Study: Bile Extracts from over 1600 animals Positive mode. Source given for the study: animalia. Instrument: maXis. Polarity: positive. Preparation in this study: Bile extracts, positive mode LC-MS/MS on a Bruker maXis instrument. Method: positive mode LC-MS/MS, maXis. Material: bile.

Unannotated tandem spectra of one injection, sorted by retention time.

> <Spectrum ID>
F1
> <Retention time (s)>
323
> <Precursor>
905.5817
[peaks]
[235.174, 86]
[335.238, 128]
[353.247, 999]
[354.247, 288]
[365.318, 111]
[371.251, 231]
[383.334, 132]
[384.337, 86]
[401.338, 221]
[402.360, 87]
[463.293, 832]
[464.238, 95]
[464.287, 299]
[465.281, 202]
[481.290, 629]
[482.301, 303]
[492.306, 151]
[506.328, 140]

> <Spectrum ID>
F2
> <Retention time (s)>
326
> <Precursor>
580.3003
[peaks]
[135.120, 27]
[148.005, 303]
[184.076, 95]
[401.267, 27]
[526.293, 124]
[527.286, 65]
[538.261, 33]
[541.241, 60]
[544.286, 115]
[545.284, 62]
[557.275, 30]
[562.205, 51]
[562.283, 253]
[563.302, 105]
[564.292, 28]
[578.237, 55]
[578.276, 37]
[580.300, 999]

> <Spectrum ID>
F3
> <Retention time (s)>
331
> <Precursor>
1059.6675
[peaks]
[104.110, 141]
[184.075, 392]
[494.323, 75]
[500.306, 52]
[506.328, 335]
[507.336, 100]
[508.329, 41]
[516.308, 45]
[518.323, 999]
[519.327, 283]
[520.332, 48]
[524.336, 34]
[540.304, 36]
[542.324, 427]
[543.326, 140]
[546.322, 55]
[564.310, 164]
[565.319, 54]

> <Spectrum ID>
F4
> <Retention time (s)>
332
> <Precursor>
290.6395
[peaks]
[104.111, 445]
[112.996, 118]
[125.003, 143]
[130.999, 66]
[149.014, 189]
[167.027, 150]
[181.018, 89]
[184.075, 999]
[185.081, 106]
[190.963, 139]
[198.967, 63]
[210.970, 60]
[216.980, 410]
[228.981, 237]
[240.100, 213]
[246.989, 112]
[254.995, 82]
[258.040, 80]

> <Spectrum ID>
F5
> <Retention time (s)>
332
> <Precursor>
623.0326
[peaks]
[287.948, 68]
[289.945, 120]
[311.949, 59]
[329.955, 57]
[331.954, 117]
[351.957, 91]
[353.953, 54]
[393.970, 259]
[413.976, 160]
[415.972, 168]
[455.988, 219]
[457.981, 64]
[475.992, 263]
[477.988, 396]
[540.008, 999]
[541.015, 176]
[558.014, 319]
[623.031, 979]

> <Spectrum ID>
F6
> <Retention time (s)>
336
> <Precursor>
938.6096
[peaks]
[104.111, 295]
[184.075, 320]
[369.279, 78]
[387.290, 77]
[445.290, 107]
[457.231, 466]
[458.235, 84]
[462.266, 35]
[463.280, 39]
[481.296, 41]
[500.316, 48]
[512.357, 32]
[513.280, 72]
[514.285, 37]
[516.304, 999]
[517.309, 312]
[518.321, 690]
[519.326, 173]

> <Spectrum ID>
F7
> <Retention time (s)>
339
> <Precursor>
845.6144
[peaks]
[104.110, 189]
[184.075, 548]
[185.077, 38]
[337.250, 20]
[369.278, 195]
[370.278, 39]
[387.282, 96]
[464.313, 79]
[465.318, 21]
[482.320, 999]
[483.323, 305]
[484.328, 36]

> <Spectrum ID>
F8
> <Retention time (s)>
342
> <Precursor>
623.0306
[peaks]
[125.995, 65]
[289.943, 84]
[329.957, 67]
[331.953, 100]
[351.957, 93]
[373.962, 61]
[393.970, 253]
[413.977, 194]
[415.971, 128]
[455.986, 164]
[457.988, 70]
[475.995, 222]
[477.987, 404]
[478.990, 67]
[540.004, 999]
[541.007, 111]
[558.017, 352]
[623.031, 993]

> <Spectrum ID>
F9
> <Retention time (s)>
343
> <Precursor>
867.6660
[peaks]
[443.311, 999]
[444.316, 364]
[445.325, 539]
[446.331, 158]
[447.332, 25]
[461.324, 37]
[463.337, 68]

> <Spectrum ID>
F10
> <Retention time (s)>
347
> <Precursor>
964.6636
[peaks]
[104.111, 207]
[184.075, 572]
[185.079, 29]
[483.248, 87]
[518.323, 26]
[526.330, 63]
[542.322, 150]
[543.318, 52]
[544.338, 999]
[545.341, 297]
[546.334, 46]

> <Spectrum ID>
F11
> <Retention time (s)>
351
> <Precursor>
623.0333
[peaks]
[184.073, 62]
[289.950, 61]
[290.931, 68]
[291.939, 63]
[331.958, 151]
[351.957, 129]
[353.961, 65]
[393.970, 267]
[413.974, 152]
[415.968, 147]
[455.990, 234]
[457.983, 69]
[475.995, 244]
[477.988, 407]
[540.005, 999]
[541.013, 114]
[558.010, 299]
[623.034, 873]

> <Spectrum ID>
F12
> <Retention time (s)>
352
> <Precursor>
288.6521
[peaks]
[104.111, 229]
[112.993, 80]
[131.003, 61]
[149.014, 121]
[167.027, 78]
[181.025, 48]
[184.075, 999]
[185.079, 75]
[190.961, 86]
[198.971, 77]
[210.965, 52]
[216.977, 260]
[224.107, 51]
[228.980, 231]
[240.103, 123]
[244.030, 77]
[258.040, 85]
[273.009, 53]

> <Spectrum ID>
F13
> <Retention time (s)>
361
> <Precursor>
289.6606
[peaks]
[104.111, 75]
[131.007, 99]
[139.032, 81]
[149.013, 86]
[167.023, 155]
[181.029, 228]
[184.074, 999]
[190.963, 163]
[210.934, 81]
[214.947, 224]
[216.981, 227]
[228.977, 131]
[237.996, 99]
[240.097, 285]
[252.960, 68]
[255.995, 124]
[270.973, 84]
[274.010, 131]

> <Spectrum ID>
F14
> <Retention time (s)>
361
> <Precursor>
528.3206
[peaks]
[104.111, 786]
[105.114, 101]
[125.003, 97]
[184.075, 999]
[185.078, 447]
[186.080, 600]
[187.084, 156]
[240.095, 64]
[313.267, 68]
[339.295, 73]
[459.242, 59]
[475.202, 40]
[478.273, 41]
[478.323, 114]
[504.342, 82]
[507.344, 72]
[525.361, 239]
[526.371, 44]

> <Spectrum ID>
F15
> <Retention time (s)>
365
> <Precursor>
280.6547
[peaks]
[104.110, 194]
[112.995, 87]
[125.003, 81]
[131.004, 66]
[149.014, 172]
[162.945, 51]
[167.025, 95]
[181.031, 55]
[184.074, 999]
[190.961, 115]
[198.970, 72]
[210.971, 50]
[216.980, 286]
[228.977, 248]
[240.100, 117]
[244.027, 85]
[246.988, 97]
[258.040, 76]

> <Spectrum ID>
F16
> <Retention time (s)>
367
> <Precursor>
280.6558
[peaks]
[104.112, 245]
[112.996, 61]
[125.001, 105]
[131.008, 65]
[149.013, 207]
[167.025, 130]
[184.074, 999]
[190.961, 202]
[192.957, 56]
[198.965, 68]
[210.971, 76]
[216.979, 276]
[224.100, 57]
[228.980, 205]
[240.103, 95]
[246.990, 114]
[254.990, 71]
[258.029, 54]

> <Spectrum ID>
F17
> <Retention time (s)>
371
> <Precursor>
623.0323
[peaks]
[184.076, 158]
[269.941, 68]
[289.942, 91]
[331.955, 81]
[351.960, 107]
[353.962, 61]
[373.969, 86]
[393.971, 303]
[413.977, 200]
[415.967, 140]
[455.987, 249]
[475.994, 242]
[477.990, 420]
[478.995, 72]
[540.006, 999]
[541.009, 103]
[558.014, 292]
[623.028, 902]

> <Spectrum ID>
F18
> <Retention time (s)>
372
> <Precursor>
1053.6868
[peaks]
[104.110, 604]
[105.118, 87]
[184.076, 483]
[473.259, 193]
[485.264, 287]
[496.341, 106]
[510.347, 126]
[511.356, 80]
[518.319, 82]
[522.352, 468]
[523.354, 138]
[532.335, 401]
[533.336, 122]
[536.342, 106]
[544.335, 999]
[545.340, 223]
[546.335, 97]
[548.375, 69]

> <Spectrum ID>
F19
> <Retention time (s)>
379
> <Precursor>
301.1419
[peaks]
[104.112, 117]
[125.002, 291]
[143.015, 50]
[149.008, 48]
[154.943, 52]
[162.946, 48]
[172.959, 72]
[175.150, 52]
[181.025, 111]
[184.076, 999]
[185.080, 88]
[190.940, 62]
[190.967, 86]
[210.970, 74]
[216.980, 206]
[228.976, 59]
[240.098, 493]
[241.011, 71]

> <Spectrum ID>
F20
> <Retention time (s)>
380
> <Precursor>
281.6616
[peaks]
[104.110, 147]
[125.002, 211]
[149.025, 432]
[150.025, 213]
[154.930, 102]
[167.026, 86]
[172.949, 95]
[181.030, 81]
[184.077, 999]
[185.085, 89]
[190.966, 578]
[210.970, 120]
[216.979, 199]
[228.981, 223]
[240.103, 453]
[241.093, 103]
[246.994, 228]
[258.039, 91]

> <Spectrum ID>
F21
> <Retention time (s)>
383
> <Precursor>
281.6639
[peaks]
[104.112, 267]
[112.995, 129]
[125.002, 90]
[131.005, 58]
[149.015, 144]
[167.025, 85]
[172.951, 49]
[184.075, 999]
[185.076, 57]
[190.960, 127]
[192.960, 82]
[198.974, 66]
[216.981, 258]
[228.976, 237]
[240.103, 49]
[244.027, 83]
[246.994, 72]
[258.045, 71]

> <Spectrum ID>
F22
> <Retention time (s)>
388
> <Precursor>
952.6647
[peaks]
[104.109, 205]
[105.117, 23]
[184.078, 63]
[485.268, 23]
[487.278, 413]
[488.288, 117]
[489.292, 20]
[544.337, 48]
[546.351, 999]
[547.253, 37]
[547.353, 267]
[548.352, 53]

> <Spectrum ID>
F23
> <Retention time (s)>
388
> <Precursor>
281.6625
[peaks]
[104.110, 395]
[112.995, 90]
[125.005, 219]
[131.004, 118]
[149.014, 159]
[163.018, 89]
[167.023, 119]
[172.958, 126]
[180.961, 101]
[184.076, 999]
[190.964, 184]
[216.975, 400]
[228.976, 291]
[240.101, 126]
[244.030, 107]
[246.990, 106]
[258.046, 133]
[273.016, 112]

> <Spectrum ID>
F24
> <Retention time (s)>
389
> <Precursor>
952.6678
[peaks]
[104.075, 22]
[104.109, 325]
[125.000, 21]
[184.074, 159]
[341.275, 26]
[341.303, 21]
[485.269, 40]
[487.273, 446]
[488.197, 24]
[488.279, 165]
[524.356, 24]
[544.337, 98]
[545.313, 21]
[546.353, 999]
[547.356, 326]
[548.363, 56]
[549.363, 25]

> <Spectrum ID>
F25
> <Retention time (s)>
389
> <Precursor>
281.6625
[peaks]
[104.108, 186]
[125.005, 176]
[131.005, 134]
[148.988, 110]
[149.015, 330]
[149.129, 101]
[150.036, 92]
[167.027, 205]
[184.045, 114]
[184.075, 999]
[185.081, 188]
[190.967, 370]
[198.964, 100]
[210.969, 118]
[216.981, 286]
[228.982, 266]
[240.105, 107]
[258.039, 127]

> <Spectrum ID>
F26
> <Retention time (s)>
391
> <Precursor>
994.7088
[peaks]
[104.110, 259]
[184.073, 66]
[487.279, 274]
[488.278, 94]
[489.277, 25]
[544.334, 80]
[545.341, 38]
[546.186, 21]
[546.352, 999]
[547.267, 25]
[547.355, 252]
[548.362, 61]
[550.389, 27]
[572.374, 22]

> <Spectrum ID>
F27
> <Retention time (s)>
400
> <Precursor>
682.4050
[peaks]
[104.106, 42]
[146.979, 53]
[184.076, 999]
[185.078, 114]
[186.063, 32]
[186.085, 45]
[255.213, 46]
[379.291, 40]
[478.330, 38]
[487.286, 59]
[499.287, 32]
[499.339, 107]
[501.299, 38]
[526.255, 38]
[622.024, 124]
[623.315, 48]
[623.344, 83]
[624.333, 41]

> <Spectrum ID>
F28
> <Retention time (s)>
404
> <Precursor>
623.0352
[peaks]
[184.074, 562]
[289.941, 64]
[291.939, 64]
[331.951, 118]
[351.960, 105]
[352.947, 65]
[353.957, 84]
[393.973, 290]
[413.974, 143]
[415.973, 132]
[455.990, 225]
[475.994, 245]
[477.990, 466]
[478.983, 64]
[540.006, 999]
[541.007, 164]
[558.020, 356]
[623.032, 916]

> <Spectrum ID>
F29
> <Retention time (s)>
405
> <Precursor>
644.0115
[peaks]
[109.100, 37]
[124.999, 78]
[146.989, 48]
[183.118, 40]
[184.038, 89]
[184.075, 999]
[185.014, 37]
[185.082, 80]
[199.022, 125]
[252.251, 35]
[314.879, 38]
[330.148, 61]
[365.072, 39]
[461.320, 116]
[462.326, 39]
[469.364, 270]
[470.371, 69]
[585.292, 40]

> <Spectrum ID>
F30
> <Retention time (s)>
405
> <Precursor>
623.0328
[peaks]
[184.075, 720]
[269.939, 66]
[289.944, 86]
[331.953, 148]
[333.954, 88]
[351.956, 108]
[393.971, 248]
[413.977, 228]
[415.973, 169]
[455.986, 241]
[457.978, 90]
[475.998, 249]
[477.988, 435]
[478.984, 72]
[540.006, 999]
[541.007, 92]
[558.018, 327]
[623.033, 995]

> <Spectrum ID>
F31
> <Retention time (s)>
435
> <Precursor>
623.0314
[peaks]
[184.075, 78]
[289.944, 80]
[291.942, 64]
[331.955, 146]
[343.193, 104]
[351.958, 96]
[373.956, 68]
[393.972, 219]
[413.980, 163]
[415.974, 154]
[455.986, 197]
[457.984, 79]
[475.993, 242]
[477.990, 306]
[540.007, 999]
[541.010, 141]
[558.012, 345]
[623.031, 839]

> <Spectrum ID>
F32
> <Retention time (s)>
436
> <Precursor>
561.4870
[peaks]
[95.090, 155]
[121.103, 120]
[131.089, 176]
[135.117, 112]
[147.122, 117]
[151.149, 165]
[184.075, 238]
[209.156, 121]
[223.172, 118]
[293.244, 151]
[307.260, 210]
[321.280, 192]
[377.341, 121]
[391.357, 171]
[405.372, 168]
[419.391, 142]
[543.478, 208]
[561.487, 999]

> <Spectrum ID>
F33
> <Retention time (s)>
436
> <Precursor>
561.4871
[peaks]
[95.089, 324]
[109.108, 245]
[123.122, 332]
[135.120, 308]
[149.137, 225]
[151.151, 349]
[184.076, 305]
[209.156, 173]
[265.208, 198]
[279.233, 344]
[293.249, 195]
[307.260, 322]
[321.282, 243]
[391.350, 168]
[405.374, 334]
[419.390, 170]
[543.476, 343]
[561.485, 999]

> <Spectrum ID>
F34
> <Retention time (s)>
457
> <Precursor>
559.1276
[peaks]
[145.103, 16]
[184.077, 63]
[225.054, 52]
[227.041, 27]
[241.183, 12]
[287.015, 21]
[299.065, 18]
[300.050, 14]
[301.040, 24]
[301.062, 25]
[302.073, 17]
[355.068, 17]
[357.074, 26]
[358.072, 14]
[478.273, 13]
[504.317, 24]
[557.325, 17]
[559.128, 999]

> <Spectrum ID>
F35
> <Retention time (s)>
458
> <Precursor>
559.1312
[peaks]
[159.123, 54]
[184.053, 69]
[184.074, 155]
[222.186, 58]
[223.060, 49]
[225.066, 53]
[226.050, 46]
[243.141, 59]
[253.192, 55]
[255.173, 50]
[269.161, 53]
[284.935, 61]
[357.021, 82]
[357.062, 45]
[406.231, 46]
[504.275, 51]
[504.317, 103]
[559.136, 999]

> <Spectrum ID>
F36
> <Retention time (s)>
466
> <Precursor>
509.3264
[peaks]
[109.104, 48]
[111.122, 46]
[137.094, 52]
[149.098, 46]
[165.095, 841]
[166.096, 49]
[184.073, 391]
[187.110, 78]
[189.095, 53]
[205.121, 504]
[206.125, 120]
[245.049, 999]
[246.058, 145]
[256.265, 67]
[283.270, 72]
[285.080, 449]
[286.088, 82]
[443.309, 41]

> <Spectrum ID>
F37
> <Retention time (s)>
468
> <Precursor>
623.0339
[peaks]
[184.075, 127]
[289.944, 94]
[331.957, 157]
[351.962, 71]
[353.954, 103]
[373.971, 59]
[393.970, 288]
[413.981, 191]
[415.973, 139]
[455.989, 224]
[457.986, 63]
[475.991, 233]
[477.993, 392]
[478.999, 60]
[540.004, 999]
[541.012, 150]
[558.018, 318]
[623.030, 764]

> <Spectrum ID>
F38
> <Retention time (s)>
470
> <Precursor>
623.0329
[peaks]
[184.072, 73]
[269.939, 85]
[289.947, 67]
[331.956, 152]
[351.957, 115]
[353.963, 74]
[393.973, 215]
[395.971, 61]
[413.976, 219]
[415.976, 149]
[455.986, 257]
[457.985, 66]
[475.993, 226]
[477.992, 437]
[540.007, 999]
[541.017, 117]
[558.020, 359]
[623.033, 878]

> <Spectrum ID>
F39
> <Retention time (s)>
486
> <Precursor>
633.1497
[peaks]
[167.059, 15]
[184.076, 77]
[223.064, 19]
[225.051, 22]
[264.266, 21]
[266.272, 12]
[270.800, 14]
[285.006, 22]
[286.022, 17]
[286.997, 35]
[299.063, 18]
[300.062, 17]
[301.063, 25]
[355.062, 24]
[356.069, 24]
[357.065, 75]
[431.105, 13]
[633.151, 999]

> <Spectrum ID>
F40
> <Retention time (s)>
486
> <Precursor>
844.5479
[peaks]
[125.001, 44]
[146.982, 28]
[184.075, 999]
[185.075, 88]
[186.079, 22]
[661.482, 214]
[662.489, 80]
[663.497, 47]
[785.474, 101]
[786.452, 50]
[787.483, 35]
[844.541, 62]

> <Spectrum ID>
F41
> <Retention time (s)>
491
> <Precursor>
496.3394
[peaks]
[98.991, 37]
[104.113, 114]
[125.003, 67]
[184.074, 999]
[185.077, 132]
[283.262, 27]
[313.257, 48]
[313.283, 56]
[478.221, 26]
[479.329, 30]

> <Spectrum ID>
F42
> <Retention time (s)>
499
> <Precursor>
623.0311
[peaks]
[125.994, 64]
[184.073, 63]
[287.946, 60]
[289.941, 98]
[291.936, 59]
[329.962, 56]
[331.953, 93]
[351.960, 111]
[393.974, 260]
[413.977, 130]
[415.972, 164]
[455.986, 236]
[475.995, 225]
[477.995, 257]
[540.005, 999]
[541.009, 73]
[558.022, 238]
[623.032, 893]

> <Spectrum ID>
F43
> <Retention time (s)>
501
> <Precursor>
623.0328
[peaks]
[289.947, 83]
[291.935, 55]
[331.955, 124]
[351.961, 100]
[373.967, 46]
[393.968, 212]
[413.971, 120]
[415.975, 113]
[455.988, 185]
[457.984, 61]
[475.998, 247]
[477.990, 277]
[478.984, 49]
[539.896, 45]
[540.008, 999]
[541.012, 116]
[558.014, 284]
[623.031, 737]

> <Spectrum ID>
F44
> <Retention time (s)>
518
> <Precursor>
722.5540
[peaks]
[159.121, 44]
[184.076, 999]
[185.080, 58]
[201.088, 47]
[203.057, 51]
[299.172, 49]
[303.213, 46]
[357.052, 56]
[406.219, 47]
[430.338, 45]
[443.207, 57]
[443.298, 47]
[447.712, 45]
[495.267, 44]
[519.431, 84]
[560.496, 61]
[722.550, 701]

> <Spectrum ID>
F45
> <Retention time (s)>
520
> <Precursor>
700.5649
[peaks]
[167.104, 39]
[184.074, 999]
[226.951, 54]
[252.270, 99]
[264.269, 557]
[265.271, 197]
[282.283, 168]
[283.290, 56]
[285.015, 40]
[299.065, 39]
[312.024, 41]
[490.493, 56]
[514.452, 118]
[520.444, 43]
[520.517, 105]
[521.517, 45]
[605.565, 55]
[698.432, 44]

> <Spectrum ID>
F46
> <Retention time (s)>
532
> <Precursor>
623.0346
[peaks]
[269.934, 90]
[289.953, 52]
[331.956, 114]
[351.961, 110]
[353.956, 69]
[393.969, 245]
[413.975, 138]
[415.971, 194]
[455.988, 203]
[457.988, 101]
[475.964, 103]
[475.998, 210]
[477.990, 459]
[540.008, 999]
[541.014, 156]
[558.017, 320]
[559.016, 59]
[623.033, 826]

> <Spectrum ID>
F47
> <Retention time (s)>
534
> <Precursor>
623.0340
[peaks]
[289.941, 100]
[329.954, 96]
[331.953, 108]
[351.964, 132]
[354.940, 68]
[373.966, 70]
[393.966, 162]
[413.974, 150]
[415.976, 174]
[455.991, 199]
[457.981, 81]
[475.995, 158]
[477.986, 365]
[540.007, 935]
[541.016, 150]
[557.952, 89]
[558.013, 345]
[623.034, 999]

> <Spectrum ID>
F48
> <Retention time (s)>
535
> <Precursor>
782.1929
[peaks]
[146.983, 29]
[184.075, 999]
[185.078, 71]
[186.081, 26]
[599.503, 26]

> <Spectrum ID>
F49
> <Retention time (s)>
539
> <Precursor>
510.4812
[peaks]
[95.085, 46]
[184.890, 60]
[228.205, 39]
[228.226, 66]
[236.244, 183]
[264.224, 95]
[264.268, 999]
[265.269, 134]
[282.241, 98]
[282.275, 143]
[303.811, 42]
[347.766, 46]
[361.802, 45]

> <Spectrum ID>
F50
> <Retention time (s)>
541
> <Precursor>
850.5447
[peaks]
[135.003, 88]
[146.986, 138]
[184.074, 999]
[218.919, 60]
[243.944, 67]
[365.141, 63]
[663.484, 85]
[664.466, 61]
[664.506, 82]
[665.455, 72]
[665.536, 63]
[667.442, 159]
[667.487, 128]
[668.432, 68]
[668.466, 75]
[717.509, 64]
[789.468, 83]
[791.462, 57]

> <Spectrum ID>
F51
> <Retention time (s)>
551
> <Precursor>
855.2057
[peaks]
[145.088, 34]
[181.163, 27]
[183.978, 26]
[184.075, 999]
[185.066, 56]
[312.828, 33]
[668.489, 29]
[669.484, 28]
[675.505, 31]
[852.523, 33]
[853.492, 30]
[853.582, 56]
[853.702, 67]
[855.210, 116]

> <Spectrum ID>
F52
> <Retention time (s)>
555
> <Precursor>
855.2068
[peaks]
[184.071, 16]
[223.067, 10]
[225.034, 8]
[299.059, 15]
[301.059, 16]
[355.067, 31]
[356.071, 30]
[357.018, 9]
[357.066, 12]
[358.069, 9]
[359.017, 24]
[360.027, 13]
[361.028, 18]
[362.019, 11]
[373.093, 11]
[429.084, 8]
[430.076, 7]
[855.207, 999]

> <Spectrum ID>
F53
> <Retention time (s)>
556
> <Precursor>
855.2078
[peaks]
[164.919, 41]
[184.076, 95]
[223.073, 14]
[225.053, 14]
[239.100, 17]
[284.928, 12]
[285.021, 25]
[299.062, 47]
[351.007, 13]
[355.070, 55]
[356.069, 28]
[357.058, 20]
[360.024, 14]
[362.222, 13]
[430.069, 19]
[431.087, 13]
[617.452, 30]
[855.208, 999]

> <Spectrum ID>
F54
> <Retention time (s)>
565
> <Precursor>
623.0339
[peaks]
[226.956, 91]
[269.939, 89]
[287.947, 72]
[289.943, 119]
[291.948, 78]
[331.953, 138]
[353.951, 82]
[373.969, 87]
[393.971, 233]
[413.973, 112]
[415.965, 121]
[455.983, 213]
[475.995, 211]
[477.991, 333]
[540.004, 999]
[541.014, 110]
[558.020, 278]
[623.033, 731]

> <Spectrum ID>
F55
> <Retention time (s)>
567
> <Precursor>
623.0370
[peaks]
[164.922, 121]
[226.952, 214]
[331.954, 175]
[351.960, 175]
[393.969, 312]
[413.975, 149]
[415.970, 175]
[455.996, 217]
[457.975, 139]
[475.995, 246]
[477.981, 302]
[494.005, 139]
[539.936, 183]
[540.010, 999]
[541.001, 162]
[558.021, 459]
[559.034, 150]
[623.031, 636]

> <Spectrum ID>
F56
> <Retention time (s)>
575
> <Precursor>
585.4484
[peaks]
[132.986, 47]
[146.979, 43]
[176.071, 117]
[177.036, 46]
[184.888, 65]
[208.992, 40]
[216.923, 83]
[226.940, 55]
[239.978, 41]
[272.908, 40]
[519.423, 45]
[529.337, 57]
[529.394, 78]
[585.449, 999]

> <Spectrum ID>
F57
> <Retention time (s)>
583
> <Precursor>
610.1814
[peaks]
[167.057, 349]
[200.951, 151]
[225.047, 164]
[239.094, 905]
[240.094, 209]
[267.000, 135]
[285.012, 707]
[286.010, 317]
[299.062, 667]
[300.059, 292]
[303.022, 308]
[304.011, 124]
[344.972, 119]
[355.070, 999]
[356.064, 360]
[357.058, 224]
[418.989, 285]
[419.982, 122]

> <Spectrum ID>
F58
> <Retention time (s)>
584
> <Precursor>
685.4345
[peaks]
[685.179, 9]
[685.433, 999]

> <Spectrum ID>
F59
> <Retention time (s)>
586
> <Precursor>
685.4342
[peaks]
[685.434, 999]

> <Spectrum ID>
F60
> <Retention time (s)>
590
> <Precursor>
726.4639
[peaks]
[184.071, 24]
[685.434, 999]
[686.307, 38]
[686.441, 500]
[687.447, 118]
[688.446, 26]

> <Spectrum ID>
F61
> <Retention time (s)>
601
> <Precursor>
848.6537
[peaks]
[115.120, 58]
[146.981, 65]
[184.073, 60]
[185.080, 61]
[189.033, 47]
[216.914, 52]
[512.333, 44]
[787.379, 46]
[848.663, 999]

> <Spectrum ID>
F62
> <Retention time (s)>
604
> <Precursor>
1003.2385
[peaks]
[223.062, 124]
[226.950, 220]
[294.932, 83]
[299.066, 65]
[300.068, 122]
[301.061, 79]
[353.255, 61]
[355.072, 92]
[357.050, 68]
[359.010, 181]
[361.050, 64]
[362.920, 62]
[372.108, 76]
[415.028, 65]
[429.079, 56]
[447.124, 83]
[498.841, 59]
[1003.248, 999]

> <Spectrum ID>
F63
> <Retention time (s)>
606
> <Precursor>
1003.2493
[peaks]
[167.062, 69]
[223.062, 64]
[226.957, 76]
[297.085, 66]
[299.058, 90]
[300.046, 76]
[337.102, 81]
[355.069, 141]
[356.082, 79]
[359.021, 67]
[360.027, 62]
[362.015, 64]
[371.091, 83]
[372.108, 64]
[373.095, 66]
[374.096, 87]
[430.088, 96]
[1003.247, 999]

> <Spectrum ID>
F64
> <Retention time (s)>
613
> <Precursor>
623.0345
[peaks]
[158.964, 171]
[216.928, 372]
[243.946, 159]
[245.944, 174]
[291.996, 180]
[351.955, 174]
[353.962, 180]
[393.974, 201]
[415.943, 157]
[415.975, 201]
[455.983, 406]
[458.988, 197]
[475.991, 222]
[477.991, 294]
[478.976, 178]
[540.007, 747]
[558.026, 254]
[623.026, 999]

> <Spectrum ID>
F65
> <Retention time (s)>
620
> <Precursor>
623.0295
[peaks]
[125.995, 180]
[146.985, 202]
[158.969, 431]
[216.920, 420]
[226.954, 491]
[287.939, 216]
[290.927, 176]
[331.955, 321]
[352.942, 209]
[393.979, 361]
[413.979, 251]
[455.986, 251]
[475.995, 310]
[477.988, 460]
[540.010, 999]
[541.009, 605]
[558.018, 326]
[623.025, 964]

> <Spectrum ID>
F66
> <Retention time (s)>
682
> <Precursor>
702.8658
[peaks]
[133.976, 77]
[158.966, 223]
[159.966, 65]
[167.064, 52]
[226.951, 999]
[227.952, 68]
[294.948, 149]
[298.018, 54]
[317.126, 55]
[362.886, 55]
[362.922, 84]
[384.914, 56]
[430.915, 69]
[538.942, 51]
[568.987, 57]

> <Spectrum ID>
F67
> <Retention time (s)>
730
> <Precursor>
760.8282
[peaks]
[125.001, 58]
[158.974, 146]
[184.010, 70]
[184.075, 999]
[200.957, 143]
[216.925, 379]
[218.916, 105]
[226.950, 621]
[227.952, 73]
[294.940, 58]
[317.908, 48]
[352.898, 81]
[354.887, 78]
[362.922, 78]
[420.882, 77]
[486.245, 48]
[623.486, 109]
[624.489, 48]

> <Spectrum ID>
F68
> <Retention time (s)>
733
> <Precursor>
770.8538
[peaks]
[158.967, 84]
[184.075, 39]
[226.953, 999]
[227.958, 48]
[294.937, 109]
[362.924, 371]
[363.928, 23]
[430.914, 277]
[498.896, 48]
[566.897, 36]

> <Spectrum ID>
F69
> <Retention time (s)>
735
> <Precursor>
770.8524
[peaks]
[158.966, 146]
[184.073, 99]
[226.953, 999]
[227.958, 48]
[294.933, 53]
[362.921, 162]
[430.911, 75]

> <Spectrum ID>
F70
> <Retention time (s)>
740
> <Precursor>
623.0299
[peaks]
[125.997, 131]
[184.079, 110]
[289.944, 97]
[331.947, 105]
[371.975, 88]
[393.966, 234]
[413.976, 148]
[415.964, 118]
[416.952, 93]
[455.991, 231]
[475.994, 232]
[477.991, 395]
[539.915, 95]
[540.010, 999]
[541.013, 156]
[557.960, 111]
[558.014, 375]
[623.030, 899]

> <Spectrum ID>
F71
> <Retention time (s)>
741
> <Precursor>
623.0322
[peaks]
[125.995, 75]
[184.076, 86]
[269.939, 72]
[289.936, 75]
[331.954, 159]
[351.953, 96]
[353.955, 79]
[393.970, 227]
[413.971, 170]
[415.965, 193]
[455.988, 264]
[457.985, 101]
[475.996, 215]
[477.988, 386]
[540.005, 999]
[541.010, 137]
[558.022, 334]
[623.035, 820]

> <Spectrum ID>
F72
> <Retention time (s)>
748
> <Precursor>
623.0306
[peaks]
[269.936, 52]
[287.944, 57]
[289.948, 79]
[331.952, 119]
[333.948, 73]
[351.955, 77]
[353.960, 57]
[393.971, 272]
[413.975, 152]
[415.970, 144]
[455.983, 186]
[457.981, 85]
[475.994, 249]
[477.987, 455]
[540.006, 999]
[541.011, 153]
[558.018, 356]
[623.030, 867]

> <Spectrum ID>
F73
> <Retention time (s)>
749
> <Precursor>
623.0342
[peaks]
[289.941, 62]
[291.933, 50]
[331.950, 120]
[351.961, 100]
[353.952, 53]
[373.962, 52]
[393.970, 250]
[413.978, 138]
[415.972, 122]
[455.989, 219]
[457.983, 65]
[475.994, 213]
[477.988, 456]
[478.999, 60]
[540.006, 999]
[541.008, 140]
[558.018, 330]
[623.032, 870]

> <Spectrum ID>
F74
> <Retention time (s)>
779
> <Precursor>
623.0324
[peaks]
[269.938, 54]
[289.946, 80]
[290.930, 49]
[331.956, 155]
[351.961, 88]
[393.971, 243]
[413.976, 135]
[415.968, 123]
[455.988, 213]
[457.983, 60]
[475.993, 229]
[477.988, 441]
[478.988, 59]
[540.007, 999]
[541.008, 118]
[558.018, 331]
[559.024, 47]
[623.031, 927]

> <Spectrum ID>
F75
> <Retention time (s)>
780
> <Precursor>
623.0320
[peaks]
[269.936, 53]
[287.946, 63]
[289.944, 65]
[290.928, 49]
[331.953, 127]
[351.958, 106]
[353.959, 49]
[393.970, 267]
[413.978, 172]
[415.974, 157]
[455.987, 187]
[457.983, 75]
[475.996, 238]
[477.989, 372]
[540.005, 999]
[541.007, 116]
[558.017, 337]
[623.031, 953]

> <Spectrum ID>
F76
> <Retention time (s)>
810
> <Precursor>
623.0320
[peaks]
[125.994, 61]
[269.936, 58]
[289.943, 70]
[290.927, 53]
[331.953, 133]
[351.960, 102]
[353.957, 65]
[393.970, 233]
[413.977, 148]
[415.973, 174]
[455.986, 208]
[457.980, 54]
[475.994, 247]
[477.991, 399]
[540.005, 999]
[541.008, 120]
[558.017, 323]
[623.033, 844]

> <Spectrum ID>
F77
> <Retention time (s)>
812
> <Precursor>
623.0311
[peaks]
[269.940, 61]
[287.945, 52]
[289.943, 98]
[331.955, 134]
[351.963, 78]
[353.958, 64]
[393.970, 258]
[413.974, 159]
[415.972, 138]
[455.986, 222]
[457.983, 76]
[475.993, 228]
[477.988, 390]
[540.005, 999]
[541.013, 132]
[558.017, 357]
[559.015, 57]
[623.031, 936]
